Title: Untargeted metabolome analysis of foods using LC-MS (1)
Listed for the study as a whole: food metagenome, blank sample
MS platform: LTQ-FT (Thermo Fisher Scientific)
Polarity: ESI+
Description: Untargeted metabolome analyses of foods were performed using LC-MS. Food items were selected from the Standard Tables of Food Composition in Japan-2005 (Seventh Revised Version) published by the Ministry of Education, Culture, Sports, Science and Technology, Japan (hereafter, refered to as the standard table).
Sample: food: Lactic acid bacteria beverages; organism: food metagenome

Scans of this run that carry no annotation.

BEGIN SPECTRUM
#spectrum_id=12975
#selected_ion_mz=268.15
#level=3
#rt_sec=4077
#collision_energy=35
Product m/z, Abund
212.0347, 100
252.1776, 3
END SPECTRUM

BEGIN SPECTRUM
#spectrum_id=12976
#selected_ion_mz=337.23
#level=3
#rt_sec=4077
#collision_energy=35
Product m/z, Abund
319.2682, 100
209.2758, 27
185.0023, 21
291.0025, 20
279.1565, 16
294.9478, 14
296.2557, 14
251.1862, 10
116.9869, 9
199.1354, 6
END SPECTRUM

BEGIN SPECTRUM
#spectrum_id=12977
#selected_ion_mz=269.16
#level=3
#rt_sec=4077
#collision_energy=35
Product m/z, Abund
213.0923, 100
212.3237, 18
253.3303, 3
END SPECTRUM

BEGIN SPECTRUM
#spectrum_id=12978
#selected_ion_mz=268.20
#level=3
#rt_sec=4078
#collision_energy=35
Product m/z, Abund
212.1595, 100
213.1239, 4
252.2375, 4
253.2878, 4
END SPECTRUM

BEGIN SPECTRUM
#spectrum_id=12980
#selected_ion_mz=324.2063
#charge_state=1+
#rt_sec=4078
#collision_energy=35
Product m/z, Abund
268.2368, 100
212.0840, 6
END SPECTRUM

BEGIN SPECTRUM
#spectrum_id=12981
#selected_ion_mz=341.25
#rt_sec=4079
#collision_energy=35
Product m/z, Abund
323.3487, 100
211.2596, 5
268.0846, 4
223.2083, 3
END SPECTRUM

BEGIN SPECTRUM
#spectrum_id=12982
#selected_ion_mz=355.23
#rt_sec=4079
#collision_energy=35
Product m/z, Abund
337.3293, 100
313.9701, 27
338.3080, 4
295.2717, 3
281.2190, 2
END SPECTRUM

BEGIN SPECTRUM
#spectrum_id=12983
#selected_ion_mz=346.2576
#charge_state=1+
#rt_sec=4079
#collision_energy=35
Product m/z, Abund
328.3959, 100
329.1242, 58
293.1737, 46
256.1355, 41
297.0667, 36
315.3527, 24
203.0279, 24
331.2415, 16
233.0872, 15
257.0736, 14
END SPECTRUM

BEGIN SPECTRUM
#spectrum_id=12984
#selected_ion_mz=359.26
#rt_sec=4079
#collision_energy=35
Product m/z, Abund
341.3676, 100
323.2042, 27
264.9976, 13
268.1571, 10
342.1811, 6
207.0695, 6
END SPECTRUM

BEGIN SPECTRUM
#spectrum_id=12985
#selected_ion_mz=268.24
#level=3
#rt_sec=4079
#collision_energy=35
Product m/z, Abund
212.0926, 100
252.1498, 5
END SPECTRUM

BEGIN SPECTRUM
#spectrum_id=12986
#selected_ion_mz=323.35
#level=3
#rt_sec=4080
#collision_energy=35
Product m/z, Abund
305.1428, 100
247.4376, 67
158.7829, 45
147.2447, 35
235.3317, 28
149.4785, 28
169.0901, 19
221.1530, 17
132.8689, 16
END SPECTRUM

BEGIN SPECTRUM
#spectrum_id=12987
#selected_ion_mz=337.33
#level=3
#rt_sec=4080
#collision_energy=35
Product m/z, Abund
319.3567, 100
165.1605, 25
177.0861, 25
196.9637, 22
279.4943, 19
255.2031, 18
239.3517, 14
226.9146, 13
294.3483, 12
195.1727, 12
END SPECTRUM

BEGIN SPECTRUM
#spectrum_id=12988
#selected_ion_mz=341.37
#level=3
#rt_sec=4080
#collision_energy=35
Product m/z, Abund
323.4226, 100
164.8732, 12
247.1346, 12
173.1195, 10
END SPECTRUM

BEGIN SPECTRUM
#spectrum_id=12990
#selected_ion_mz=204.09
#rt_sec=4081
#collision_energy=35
Product m/z, Abund
167.9799, 100
143.9348, 94
113.9987, 59
125.9534, 50
186.0486, 43
156.0325, 21
137.9831, 15
144.8226, 7
150.1458, 6
96.9098, 5
END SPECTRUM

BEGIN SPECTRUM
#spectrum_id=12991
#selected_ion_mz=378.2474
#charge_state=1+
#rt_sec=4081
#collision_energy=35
Product m/z, Abund
360.2166, 100
361.2284, 54
126.9555, 34
140.9933, 26
219.0245, 26
305.2772, 25
288.7961, 24
121.1157, 20
342.9723, 19
139.1183, 15
END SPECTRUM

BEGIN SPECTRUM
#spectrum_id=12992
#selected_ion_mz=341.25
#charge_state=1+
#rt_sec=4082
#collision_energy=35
Product m/z, Abund
323.3406, 100
297.2259, 5
277.2103, 4
313.1730, 4
159.0428, 3
305.1012, 3
215.2542, 3
267.1627, 3
307.2924, 3
300.9503, 2
END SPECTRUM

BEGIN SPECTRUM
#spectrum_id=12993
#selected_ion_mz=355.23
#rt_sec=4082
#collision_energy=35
Product m/z, Abund
337.2136, 100
313.8559, 23
261.2694, 6
151.1335, 4
243.2315, 4
146.9562, 4
297.0626, 4
308.8788, 3
205.1130, 3
254.1215, 2
END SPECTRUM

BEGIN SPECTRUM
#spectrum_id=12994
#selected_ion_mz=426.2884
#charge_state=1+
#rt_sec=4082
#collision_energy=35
Product m/z, Abund
409.2562, 100
408.1880, 93
290.1119, 68
395.2408, 65
357.1460, 47
196.8677, 46
367.3794, 41
392.3564, 37
314.3412, 29
366.3071, 26
END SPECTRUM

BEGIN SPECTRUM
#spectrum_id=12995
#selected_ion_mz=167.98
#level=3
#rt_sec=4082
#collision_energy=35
Product m/z, Abund
125.9834, 100
149.9021, 63
109.8800, 53
138.1573, 21
121.9625, 19
127.0202, 17
108.2841, 8
95.7016, 5
END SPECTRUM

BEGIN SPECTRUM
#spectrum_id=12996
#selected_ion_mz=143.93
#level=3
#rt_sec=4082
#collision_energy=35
Product m/z, Abund
125.9977, 100
END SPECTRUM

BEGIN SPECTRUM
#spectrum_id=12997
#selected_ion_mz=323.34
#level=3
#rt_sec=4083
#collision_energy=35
Product m/z, Abund
305.2582, 100
267.3248, 56
171.0819, 35
263.2918, 32
247.4739, 31
281.4598, 29
143.2884, 25
287.5198, 17
223.1797, 16
135.1998, 15
END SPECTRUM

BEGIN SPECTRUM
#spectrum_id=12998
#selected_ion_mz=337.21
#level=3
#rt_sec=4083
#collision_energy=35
Product m/z, Abund
319.4004, 100
309.4432, 64
239.2420, 37
295.3679, 36
144.8861, 35
293.3759, 21
301.2380, 21
184.7738, 20
181.2975, 20
203.3017, 17
END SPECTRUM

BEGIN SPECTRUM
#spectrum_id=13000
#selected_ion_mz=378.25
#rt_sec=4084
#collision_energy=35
Product m/z, Abund
361.1122, 100
342.7976, 97
360.0757, 83
127.0880, 42
337.0232, 33
295.1060, 29
341.8587, 23
289.1262, 22
328.7090, 21
311.3408, 20
END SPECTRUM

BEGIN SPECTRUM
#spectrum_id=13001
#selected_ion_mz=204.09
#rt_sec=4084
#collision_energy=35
Product m/z, Abund
144.0100, 100
167.9931, 80
113.9764, 48
125.9759, 42
186.0566, 36
155.9387, 36
95.8643, 16
138.0109, 13
150.0660, 7
96.8657, 5
END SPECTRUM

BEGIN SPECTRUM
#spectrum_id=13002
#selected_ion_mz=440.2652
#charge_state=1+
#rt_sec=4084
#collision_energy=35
Product m/z, Abund
422.1104, 100
386.7415, 60
371.2091, 51
404.8878, 50
278.2444, 45
203.1186, 43
423.2827, 36
346.9752, 31
390.8441, 23
132.9226, 21
END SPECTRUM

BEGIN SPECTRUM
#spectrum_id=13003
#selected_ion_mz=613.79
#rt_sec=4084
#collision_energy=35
Product m/z, Abund
523.5170, 100
567.1473, 44
526.3560, 39
405.2732, 28
538.5475, 26
433.2686, 15
END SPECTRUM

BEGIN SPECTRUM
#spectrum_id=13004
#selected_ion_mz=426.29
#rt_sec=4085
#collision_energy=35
Product m/z, Abund
336.1573, 100
261.1753, 84
341.3024, 23
345.2180, 18
255.1870, 18
169.1261, 12
212.8946, 10
374.8532, 10
127.8758, 9
355.3289, 8
END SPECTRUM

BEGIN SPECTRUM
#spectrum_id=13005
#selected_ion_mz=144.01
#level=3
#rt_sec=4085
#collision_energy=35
Product m/z, Abund
126.0212, 100
96.2293, 5
END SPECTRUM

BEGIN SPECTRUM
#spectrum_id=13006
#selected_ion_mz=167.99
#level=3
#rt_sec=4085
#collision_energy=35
Product m/z, Abund
125.9268, 100
109.9633, 66
149.9945, 26
137.8804, 18
108.1235, 10
127.1197, 5
121.9992, 3
109.1020, 3
END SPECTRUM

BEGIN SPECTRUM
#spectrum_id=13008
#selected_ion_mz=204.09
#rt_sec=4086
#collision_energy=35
Product m/z, Abund
167.9356, 100
143.9556, 98
113.9966, 71
125.9398, 49
186.0751, 45
138.0005, 28
156.0761, 25
95.9292, 12
150.0298, 6
145.0509, 6
END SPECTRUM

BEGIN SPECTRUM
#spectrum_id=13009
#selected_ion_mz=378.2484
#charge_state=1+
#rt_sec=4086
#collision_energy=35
Product m/z, Abund
360.1834, 100
342.6790, 63
170.9538, 38
329.9027, 30
144.8151, 29
216.9742, 25
288.6896, 24
165.1357, 23
193.2334, 23
179.2141, 22
END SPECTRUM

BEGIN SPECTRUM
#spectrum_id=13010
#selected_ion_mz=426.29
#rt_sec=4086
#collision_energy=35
Product m/z, Abund
390.2707, 100
408.3300, 61
416.4161, 41
406.8019, 37
364.2897, 29
134.9839, 28
380.3563, 17
409.4810, 15
382.8719, 15
END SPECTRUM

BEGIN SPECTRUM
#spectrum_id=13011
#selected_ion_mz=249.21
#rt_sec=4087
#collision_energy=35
Product m/z, Abund
173.0280, 100
231.1923, 26
174.9332, 16
178.8270, 8
177.1418, 7
116.9010, 4
138.8728, 4
204.1138, 4
221.1106, 4
228.2399, 3
END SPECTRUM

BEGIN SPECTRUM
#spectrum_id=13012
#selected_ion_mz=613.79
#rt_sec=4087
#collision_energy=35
Product m/z, Abund
565.8795, 100
553.4822, 49
505.5036, 38
369.2300, 33
499.3173, 26
537.4932, 19
596.5964, 16
303.9178, 14
END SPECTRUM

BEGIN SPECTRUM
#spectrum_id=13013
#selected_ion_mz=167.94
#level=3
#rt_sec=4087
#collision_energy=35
Product m/z, Abund
126.1429, 100
137.9812, 75
110.0208, 70
150.0863, 42
98.9396, 23
123.0329, 22
108.6825, 18
122.1168, 11
124.2561, 9
108.0726, 8
END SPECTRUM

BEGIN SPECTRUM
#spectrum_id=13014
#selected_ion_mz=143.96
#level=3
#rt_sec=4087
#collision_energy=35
Product m/z, Abund
126.0155, 100
97.1365, 4
83.8371, 2
END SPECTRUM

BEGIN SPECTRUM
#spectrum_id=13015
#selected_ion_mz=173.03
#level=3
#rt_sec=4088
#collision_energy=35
Product m/z, Abund
116.9347, 100
114.8476, 96
59.0563, 13
END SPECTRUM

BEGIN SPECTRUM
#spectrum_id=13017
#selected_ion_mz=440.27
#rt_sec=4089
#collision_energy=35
Product m/z, Abund
394.7163, 100
268.1427, 70
422.3848, 41
187.9202, 40
383.8765, 27
END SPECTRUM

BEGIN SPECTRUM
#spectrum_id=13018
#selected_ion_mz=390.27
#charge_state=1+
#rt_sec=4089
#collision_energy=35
Product m/z, Abund
341.2791, 100
355.1620, 30
373.2479, 28
323.3646, 18
337.1809, 9
327.2183, 8
293.0773, 7
280.1758, 7
358.7619, 7
369.8422, 6
END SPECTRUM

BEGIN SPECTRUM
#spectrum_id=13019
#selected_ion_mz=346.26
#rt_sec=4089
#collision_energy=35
Product m/z, Abund
328.1586, 100
275.1772, 86
329.1776, 63
327.4006, 39
278.9062, 32
310.1063, 30
314.9333, 28
129.1544, 26
241.2405, 15
157.0506, 13
END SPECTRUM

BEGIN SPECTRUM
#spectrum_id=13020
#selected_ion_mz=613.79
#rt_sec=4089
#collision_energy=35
Product m/z, Abund
539.4908, 100
551.5571, 82
311.2767, 62
568.0690, 38
384.2080, 25
497.3964, 25
473.0607, 16
252.2580, 14
350.8150, 13
493.0392, 13
END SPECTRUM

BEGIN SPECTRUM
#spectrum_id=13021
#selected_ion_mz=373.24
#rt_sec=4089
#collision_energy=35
Product m/z, Abund
355.4056, 100
356.0634, 21
312.6906, 21
327.0345, 20
282.8209, 11
337.0888, 11
299.1094, 11
279.3071, 10
359.0275, 10
341.3280, 9
END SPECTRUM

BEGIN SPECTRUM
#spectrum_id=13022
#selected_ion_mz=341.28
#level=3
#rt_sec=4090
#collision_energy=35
Product m/z, Abund
323.2324, 100
245.4781, 26
157.1513, 10
147.0589, 5
151.2347, 3
END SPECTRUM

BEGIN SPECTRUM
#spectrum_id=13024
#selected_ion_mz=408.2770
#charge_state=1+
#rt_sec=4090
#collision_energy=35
Product m/z, Abund
390.4182, 100
391.2560, 50
257.1741, 33
242.8891, 31
323.2767, 30
343.3018, 22
337.1442, 22
363.0862, 20
366.3130, 19
179.8011, 16
END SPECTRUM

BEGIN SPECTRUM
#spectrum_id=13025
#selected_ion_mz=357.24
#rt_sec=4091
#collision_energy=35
Product m/z, Abund
339.2886, 100
321.2186, 5
283.1733, 4
209.1823, 4
268.9070, 4
297.1228, 3
316.0774, 2
END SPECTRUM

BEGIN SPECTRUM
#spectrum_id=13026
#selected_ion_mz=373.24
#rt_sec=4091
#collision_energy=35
Product m/z, Abund
355.2500, 100
311.0804, 13
337.1736, 9
349.1709, 9
187.0884, 9
261.3230, 8
267.1942, 7
172.9221, 7
252.2217, 6
292.8875, 6
END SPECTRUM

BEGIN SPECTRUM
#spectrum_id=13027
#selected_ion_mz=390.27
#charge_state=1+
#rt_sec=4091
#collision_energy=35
Product m/z, Abund
341.2151, 100
355.1974, 56
358.8854, 25
373.3735, 15
346.6553, 11
263.2748, 10
357.3075, 9
203.0505, 9
298.3068, 8
347.4013, 7
END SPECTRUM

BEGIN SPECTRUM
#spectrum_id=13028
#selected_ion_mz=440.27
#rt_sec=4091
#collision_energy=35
Product m/z, Abund
350.8459, 100
387.3191, 72
422.1542, 68
369.3671, 32
299.2675, 25
316.1771, 24
385.9875, 18
253.2649, 17
240.9388, 16
363.0838, 15
END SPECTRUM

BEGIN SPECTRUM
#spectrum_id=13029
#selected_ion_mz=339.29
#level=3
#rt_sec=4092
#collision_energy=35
Product m/z, Abund
321.3605, 100
245.4933, 9
259.3097, 7
183.1575, 5
269.3471, 5
303.2471, 4
203.1295, 4
160.8924, 4
177.0735, 3
293.2039, 3
END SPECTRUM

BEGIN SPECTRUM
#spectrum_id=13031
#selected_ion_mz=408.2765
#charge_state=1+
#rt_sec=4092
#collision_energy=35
Product m/z, Abund
359.2995, 100
390.4115, 80
391.3835, 45
367.4000, 43
337.2692, 29
341.2362, 28
372.1860, 26
303.1824, 26
320.7918, 18
259.1166, 17
END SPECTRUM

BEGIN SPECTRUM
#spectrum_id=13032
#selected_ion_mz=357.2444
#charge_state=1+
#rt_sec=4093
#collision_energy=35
Product m/z, Abund
339.3516, 100
298.1911, 7
283.3439, 5
263.0614, 4
316.0415, 3
155.1640, 3
172.8279, 2
243.1322, 2
251.2175, 2
END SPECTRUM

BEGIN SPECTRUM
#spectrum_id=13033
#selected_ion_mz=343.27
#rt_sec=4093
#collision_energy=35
Product m/z, Abund
325.3272, 100
307.1915, 4
175.1509, 3
215.1496, 2
287.3518, 2
END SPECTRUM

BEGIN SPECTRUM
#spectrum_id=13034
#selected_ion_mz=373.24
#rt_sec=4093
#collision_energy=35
Product m/z, Abund
355.1608, 100
337.2660, 20
364.2071, 10
279.1662, 9
243.2178, 8
196.9979, 7
324.0329, 6
120.9147, 6
335.3811, 5
355.9862, 4
END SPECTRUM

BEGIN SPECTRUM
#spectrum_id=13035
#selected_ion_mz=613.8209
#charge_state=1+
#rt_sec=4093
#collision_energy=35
Product m/z, Abund
595.3732, 100
567.5322, 95
599.8661, 46
594.7533, 29
189.0554, 25
527.9919, 17
END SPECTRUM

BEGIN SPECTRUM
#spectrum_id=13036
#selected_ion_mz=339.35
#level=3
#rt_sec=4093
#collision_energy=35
Product m/z, Abund
321.3581, 100
197.0981, 77
245.3194, 69
168.8462, 39
135.1563, 35
313.0773, 24
159.3770, 23
287.1683, 15
172.8912, 12
242.9593, 11
END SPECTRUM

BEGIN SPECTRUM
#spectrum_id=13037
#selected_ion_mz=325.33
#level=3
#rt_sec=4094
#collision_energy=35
Product m/z, Abund
307.3015, 100
247.2849, 55
225.3006, 32
211.0824, 24
121.0744, 18
213.1655, 18
209.3317, 14
221.2861, 14
144.9301, 12
185.1893, 11
END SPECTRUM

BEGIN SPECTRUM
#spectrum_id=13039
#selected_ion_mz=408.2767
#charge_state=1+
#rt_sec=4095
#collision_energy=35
Product m/z, Abund
390.1927, 100
390.9268, 79
264.0562, 49
373.0408, 39
271.2032, 34
279.2400, 33
158.8552, 29
240.2329, 27
162.0313, 23
208.1640, 21
END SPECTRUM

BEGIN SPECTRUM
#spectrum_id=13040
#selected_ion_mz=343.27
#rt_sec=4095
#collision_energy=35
Product m/z, Abund
325.2625, 100
324.6542, 10
307.2318, 5
294.3014, 2
268.9123, 2
END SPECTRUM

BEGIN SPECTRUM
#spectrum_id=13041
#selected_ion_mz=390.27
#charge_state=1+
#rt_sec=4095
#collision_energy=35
Product m/z, Abund
341.3097, 100
373.0906, 54
348.9198, 35
265.1160, 19
278.3295, 18
323.0564, 15
232.8855, 10
276.2878, 9
359.2652, 8
223.2156, 8
END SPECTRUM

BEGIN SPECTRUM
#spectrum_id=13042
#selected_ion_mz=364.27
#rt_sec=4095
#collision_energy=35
Product m/z, Abund
346.3626, 100
347.2787, 78
320.3461, 40
316.3740, 38
287.2014, 38
173.0681, 26
333.0986, 23
329.3725, 21
334.2972, 20
125.1278, 13
END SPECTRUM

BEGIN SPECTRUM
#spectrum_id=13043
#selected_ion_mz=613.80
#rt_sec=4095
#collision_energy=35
Product m/z, Abund
473.4307, 100
576.9918, 51
351.0231, 39
486.1984, 36
595.7253, 25
515.2674, 19
434.0744, 13
END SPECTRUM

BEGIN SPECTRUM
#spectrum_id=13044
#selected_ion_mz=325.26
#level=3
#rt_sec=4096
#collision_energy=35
Product m/z, Abund
307.3474, 100
171.0159, 63
247.3597, 32
289.3328, 26
211.3076, 15
157.0351, 15
164.9347, 14
169.0828, 13
95.0096, 9
215.3312, 9
END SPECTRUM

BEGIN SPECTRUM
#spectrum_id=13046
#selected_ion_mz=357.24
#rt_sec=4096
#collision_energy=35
Product m/z, Abund
339.3359, 100
175.2271, 3
201.0085, 3
316.2017, 3
191.1625, 3
END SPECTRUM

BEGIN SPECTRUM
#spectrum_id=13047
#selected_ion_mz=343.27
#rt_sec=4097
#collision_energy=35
Product m/z, Abund
325.2321, 100
185.1610, 3
254.8004, 2
END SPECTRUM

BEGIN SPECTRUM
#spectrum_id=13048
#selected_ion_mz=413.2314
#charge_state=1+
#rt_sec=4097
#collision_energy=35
Product m/z, Abund
395.3902, 100
255.1809, 39
301.0778, 31
325.2110, 27
282.1332, 20
296.8528, 18
181.1859, 17
241.2004, 15
285.2047, 15
376.7596, 15
END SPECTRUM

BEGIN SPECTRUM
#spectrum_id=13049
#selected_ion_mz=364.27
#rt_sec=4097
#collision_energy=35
Product m/z, Abund
347.2410, 100
320.1823, 93
329.0732, 66
195.0636, 56
241.1170, 49
251.7944, 46
137.0273, 34
212.1850, 34
192.8857, 24
286.9946, 20
END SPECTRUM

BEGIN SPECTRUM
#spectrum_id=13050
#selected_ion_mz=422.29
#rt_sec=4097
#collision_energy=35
Product m/z, Abund
337.2446, 100
356.6608, 63
255.1276, 44
293.2990, 37
404.4230, 36
354.9730, 26
405.4454, 24
235.1031, 24
350.9373, 22
380.1989, 21
END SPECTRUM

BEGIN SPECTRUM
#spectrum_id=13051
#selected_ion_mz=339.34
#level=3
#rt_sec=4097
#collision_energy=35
Product m/z, Abund
321.2993, 100
283.3296, 16
201.1830, 9
199.1687, 8
245.2292, 8
207.1518, 7
119.1472, 4
269.3335, 3
125.1188, 3
303.0650, 3
END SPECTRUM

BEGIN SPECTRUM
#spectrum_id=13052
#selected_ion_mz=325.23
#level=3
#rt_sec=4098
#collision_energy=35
Product m/z, Abund
307.2807, 100
184.8837, 45
225.1594, 35
100.7983, 25
297.0145, 21
94.9450, 10
126.7035, 10
247.1702, 9
261.3900, 9
154.8799, 9
END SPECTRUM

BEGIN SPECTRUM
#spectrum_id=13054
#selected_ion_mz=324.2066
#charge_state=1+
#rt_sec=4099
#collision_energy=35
Product m/z, Abund
268.1653, 100
212.0115, 3
END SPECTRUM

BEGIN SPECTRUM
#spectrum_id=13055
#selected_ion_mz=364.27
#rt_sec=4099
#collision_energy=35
Product m/z, Abund
251.1798, 100
256.8791, 49
347.2877, 31
175.0749, 30
259.2427, 30
346.0385, 29
163.0944, 18
137.0875, 16
196.7973, 15
329.1052, 12
END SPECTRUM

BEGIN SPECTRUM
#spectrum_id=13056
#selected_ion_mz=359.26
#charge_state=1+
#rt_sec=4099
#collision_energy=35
Product m/z, Abund
341.2744, 100
323.3860, 6
310.1248, 5
233.1302, 4
194.9119, 4
120.9911, 4
271.1221, 3
143.0044, 3
END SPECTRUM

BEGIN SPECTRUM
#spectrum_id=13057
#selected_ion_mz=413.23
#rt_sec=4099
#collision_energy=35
Product m/z, Abund
395.2435, 100
339.2534, 24
313.0953, 19
263.0831, 17
311.2489, 16
220.1159, 15
279.3406, 14
325.3535, 13
370.8441, 12
229.0154, 12
END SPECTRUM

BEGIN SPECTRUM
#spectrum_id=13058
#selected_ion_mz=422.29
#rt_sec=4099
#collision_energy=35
Product m/z, Abund
405.0885, 100
387.0492, 61
404.0815, 56
395.7285, 46
199.0159, 45
271.2679, 44
309.0409, 17
357.6758, 16
337.1550, 16
212.9754, 16
END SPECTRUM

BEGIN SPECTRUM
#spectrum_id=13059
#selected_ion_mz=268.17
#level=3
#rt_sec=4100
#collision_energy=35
Product m/z, Abund
212.1144, 100
252.3230, 3
END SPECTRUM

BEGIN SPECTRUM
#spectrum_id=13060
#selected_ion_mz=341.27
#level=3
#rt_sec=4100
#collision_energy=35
Product m/z, Abund
323.3596, 100
324.4067, 23
313.0551, 17
242.0533, 12
186.9806, 10
246.4770, 10
249.0518, 10
233.1385, 9
156.7835, 7
172.9664, 6
END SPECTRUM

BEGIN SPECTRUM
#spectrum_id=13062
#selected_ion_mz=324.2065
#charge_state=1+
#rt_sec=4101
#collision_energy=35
Product m/z, Abund
268.1685, 100
212.1266, 3
306.2303, 2
END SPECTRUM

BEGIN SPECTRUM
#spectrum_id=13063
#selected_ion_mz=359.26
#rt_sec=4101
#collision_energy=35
Product m/z, Abund
340.8031, 100
256.0476, 51
292.3378, 39
305.3098, 15
119.0168, 13
251.2480, 12
156.1486, 11
END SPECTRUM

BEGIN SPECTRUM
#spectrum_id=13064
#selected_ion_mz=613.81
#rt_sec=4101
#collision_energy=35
Product m/z, Abund
510.4760, 100
553.0525, 61
577.4535, 43
556.8850, 41
399.1694, 39
331.2559, 37
594.9649, 37
524.2347, 32
595.5779, 27
564.3576, 26
END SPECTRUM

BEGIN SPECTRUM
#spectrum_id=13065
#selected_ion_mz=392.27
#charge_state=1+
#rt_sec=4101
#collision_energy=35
Product m/z, Abund
166.8922, 100
375.2727, 99
364.4439, 70
148.9890, 51
329.3725, 48
190.7814, 44
203.1969, 38
334.2961, 30
292.8843, 26
END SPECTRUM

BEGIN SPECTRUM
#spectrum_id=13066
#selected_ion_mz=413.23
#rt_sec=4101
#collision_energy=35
Product m/z, Abund
395.3392, 100
341.1897, 43
325.2141, 33
243.2162, 16
309.2180, 14
299.2121, 13
254.1070, 12
297.2234, 11
285.1807, 11
370.0683, 11
END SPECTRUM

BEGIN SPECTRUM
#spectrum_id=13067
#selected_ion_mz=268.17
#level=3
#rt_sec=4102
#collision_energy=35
Product m/z, Abund
212.0243, 100
252.0944, 7
END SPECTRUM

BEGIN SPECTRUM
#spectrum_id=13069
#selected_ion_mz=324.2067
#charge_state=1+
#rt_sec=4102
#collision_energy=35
Product m/z, Abund
268.2114, 100
212.1634, 3
END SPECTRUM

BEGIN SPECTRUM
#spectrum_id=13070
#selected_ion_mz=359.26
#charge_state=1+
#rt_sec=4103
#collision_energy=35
Product m/z, Abund
341.2569, 100
323.1867, 15
269.0862, 14
152.9132, 9
133.1559, 5
313.0737, 5
309.9608, 3
211.1376, 2
221.0368, 2
END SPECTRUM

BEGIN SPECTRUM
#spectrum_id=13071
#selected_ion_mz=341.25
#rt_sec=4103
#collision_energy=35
Product m/z, Abund
323.2265, 100
169.2199, 5
106.8792, 5
247.2229, 4
238.9193, 4
210.0990, 3
189.1817, 3
304.9916, 3
END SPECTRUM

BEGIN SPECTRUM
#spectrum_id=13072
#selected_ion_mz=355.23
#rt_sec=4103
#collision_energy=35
Product m/z, Abund
337.2693, 100
225.2260, 11
313.9594, 9
207.2237, 4
148.9572, 4
183.0391, 3
319.3743, 3
223.0474, 3
301.1857, 3
157.0049, 2
END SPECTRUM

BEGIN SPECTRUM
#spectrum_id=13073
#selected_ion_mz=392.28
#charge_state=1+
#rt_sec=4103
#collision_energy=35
Product m/z, Abund
357.1591, 100
280.1180, 51
374.2020, 44
148.8651, 36
375.3632, 32
351.3685, 31
261.7560, 30
127.0504, 27
147.0371, 27
184.1973, 26
END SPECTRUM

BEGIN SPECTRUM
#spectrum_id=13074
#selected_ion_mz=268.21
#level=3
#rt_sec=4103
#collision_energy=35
Product m/z, Abund
212.0470, 100
252.0705, 6
END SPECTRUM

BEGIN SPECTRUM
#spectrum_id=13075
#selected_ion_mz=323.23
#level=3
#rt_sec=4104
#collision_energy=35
Product m/z, Abund
247.0939, 100
305.0136, 34
295.1447, 28
183.0340, 24
197.2290, 19
239.3681, 13
155.3691, 11
235.1891, 11
285.3762, 10
263.3516, 9
END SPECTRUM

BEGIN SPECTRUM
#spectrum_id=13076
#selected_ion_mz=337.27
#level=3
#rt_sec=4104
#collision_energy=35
Product m/z, Abund
319.3579, 100
243.3406, 42
183.1014, 33
291.9934, 25
251.4189, 25
241.1023, 21
295.4179, 21
261.3118, 18
172.9706, 17
201.5185, 14
END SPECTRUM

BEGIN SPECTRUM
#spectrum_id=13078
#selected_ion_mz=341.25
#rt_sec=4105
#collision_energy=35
Product m/z, Abund
323.2690, 100
287.0653, 6
265.1213, 5
305.1045, 4
217.1456, 3
149.1735, 2
267.1473, 2
END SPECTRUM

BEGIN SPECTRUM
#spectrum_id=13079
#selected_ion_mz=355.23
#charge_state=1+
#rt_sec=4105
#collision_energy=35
Product m/z, Abund
337.2830, 100
313.8452, 25
322.8540, 6
200.9306, 4
295.0437, 3
243.2160, 3
239.1613, 3
327.2422, 3
212.8171, 2
320.8491, 2
END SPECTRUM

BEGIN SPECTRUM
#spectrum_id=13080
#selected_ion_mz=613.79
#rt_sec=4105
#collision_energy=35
Product m/z, Abund
595.5085, 100
423.2368, 77
596.3767, 74
585.3942, 36
501.1424, 31
338.3863, 29
511.4971, 28
END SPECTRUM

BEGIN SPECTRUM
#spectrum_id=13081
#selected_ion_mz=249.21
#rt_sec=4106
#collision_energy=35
Product m/z, Abund
172.8567, 100
231.0462, 43
174.9310, 12
193.1526, 10
117.0063, 10
221.2514, 6
213.2346, 6
108.8651, 5
205.0319, 4
165.0502, 4
END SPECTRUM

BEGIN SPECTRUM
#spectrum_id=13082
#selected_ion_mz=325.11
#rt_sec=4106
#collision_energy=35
Product m/z, Abund
268.2073, 100
269.2516, 74
307.2173, 25
289.0714, 12
270.9099, 6
169.0685, 5
228.9692, 4
217.0381, 3
205.0419, 3
279.1090, 2
END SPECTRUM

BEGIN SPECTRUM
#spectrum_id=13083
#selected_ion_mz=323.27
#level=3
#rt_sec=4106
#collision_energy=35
Product m/z, Abund
305.4317, 100
249.3855, 71
241.3229, 45
279.2223, 33
119.1124, 29
243.4410, 25
163.2192, 24
157.0938, 23
201.1538, 22
194.9750, 22
END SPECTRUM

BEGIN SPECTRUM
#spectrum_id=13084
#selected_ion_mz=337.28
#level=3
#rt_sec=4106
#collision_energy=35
Product m/z, Abund
319.2596, 100
301.2267, 16
159.3481, 8
290.9409, 5
295.0750, 5
165.1334, 4
209.0006, 4
149.1040, 3
147.1488, 3
185.2264, 2
END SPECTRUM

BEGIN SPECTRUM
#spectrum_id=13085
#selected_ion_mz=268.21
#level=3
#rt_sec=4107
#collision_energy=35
Product m/z, Abund
212.1073, 100
120.7630, 6
182.8811, 5
END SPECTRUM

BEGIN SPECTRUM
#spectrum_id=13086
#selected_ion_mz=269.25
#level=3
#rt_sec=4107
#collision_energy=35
Product m/z, Abund
213.1369, 100
212.0841, 24
85.4243, 4
120.9207, 3
253.2784, 3
157.9806, 2
END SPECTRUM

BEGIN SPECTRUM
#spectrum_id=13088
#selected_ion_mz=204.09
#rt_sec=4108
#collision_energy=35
Product m/z, Abund
168.0162, 100
143.9767, 88
125.8934, 58
113.9196, 43
186.0845, 36
95.9137, 24
137.9222, 21
156.0373, 12
144.9507, 8
127.0018, 6
END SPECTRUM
